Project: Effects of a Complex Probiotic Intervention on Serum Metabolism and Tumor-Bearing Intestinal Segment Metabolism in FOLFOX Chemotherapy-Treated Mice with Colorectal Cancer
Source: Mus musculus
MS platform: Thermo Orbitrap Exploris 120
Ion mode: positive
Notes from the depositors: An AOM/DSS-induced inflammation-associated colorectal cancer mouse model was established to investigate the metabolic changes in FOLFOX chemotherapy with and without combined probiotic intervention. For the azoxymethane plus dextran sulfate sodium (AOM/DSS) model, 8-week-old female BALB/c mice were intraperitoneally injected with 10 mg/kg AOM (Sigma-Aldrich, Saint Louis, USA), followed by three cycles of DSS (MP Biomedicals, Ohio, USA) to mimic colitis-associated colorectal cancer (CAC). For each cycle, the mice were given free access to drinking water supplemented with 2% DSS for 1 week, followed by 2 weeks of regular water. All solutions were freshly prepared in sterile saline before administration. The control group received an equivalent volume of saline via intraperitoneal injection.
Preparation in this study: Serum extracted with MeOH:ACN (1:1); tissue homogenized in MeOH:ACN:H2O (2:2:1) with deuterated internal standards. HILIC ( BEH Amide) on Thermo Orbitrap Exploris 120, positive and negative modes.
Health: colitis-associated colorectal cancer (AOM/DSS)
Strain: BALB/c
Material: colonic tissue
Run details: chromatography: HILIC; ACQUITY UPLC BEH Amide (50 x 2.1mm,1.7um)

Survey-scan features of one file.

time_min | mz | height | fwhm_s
3.03 | 318.878 | 9.2e5 | 3
3.03 | 387.936 | 8.6e5 | 3
3.03 | 474.906 | 7.9e5 | 5
3.03 | 166.951 | 6.9e5 | 5
3.03 | 534.785 | 6.6e5 | 5
3.03 | 274.909 | 6.2e5 | 5
3.03 | 122.924 | 6.0e5 | 4
3.03 | 454.832 | 5.7e5 | 4
3.03 | 220.901 | 5.3e5 | 4
3.03 | 193.998 | 5.1e5 | 5
3.03 | 572.883 | 4.8e5 | 4
3.03 | 610.851 | 4.4e5 | 3
3.03 | 416.895 | 4.4e5 | 3
3.03 | 112.896 | 4.3e5 | 5
3.03 | 769.695 | 4.2e5 | 3
3.03 | 536.786 | 3.5e5 | 3
3.03 | 279.110 | 3.5e5 | 4
3.03 | 390.858 | 3.4e5 | 3
3.03 | 375.803 | 3.3e5 | 5
3.03 | 335.868 | 3.3e5 | 4
3.03 | 94.933 | 3.3e5 | 7
3.03 | 552.809 | 2.8e5 | 3
3.03 | 456.829 | 2.5e5 | 3
3.03 | 588.860 | 2.5e5 | 3
3.03 | 574.742 | 2.4e5 | 3
3.03 | 490.834 | 2.4e5 | 3
3.03 | 574.881 | 2.3e5 | 3
3.03 | 334.918 | 2.1e5 | 5
3.03 | 142.045 | 1.9e5 | 3
3.03 | 610.694 | 1.8e5 | 4
3.03 | 381.159 | 1.7e5 | 4
3.03 | 77.928 | 1.7e5 | 5
3.03 | 79.990 | 1.7e5 | 7
3.03 | 492.882 | 1.5e5 | 5
3.03 | 516.835 | 1.4e5 | 4
3.03 | 150.919 | 1.4e5 | 5
3.04 | 192.906 | 2.2e6 | 4
3.04 | 766.719 | 2.1e6 | 3
3.04 | 668.737 | 1.9e6 | 3
3.04 | 238.913 | 1.8e6 | 4
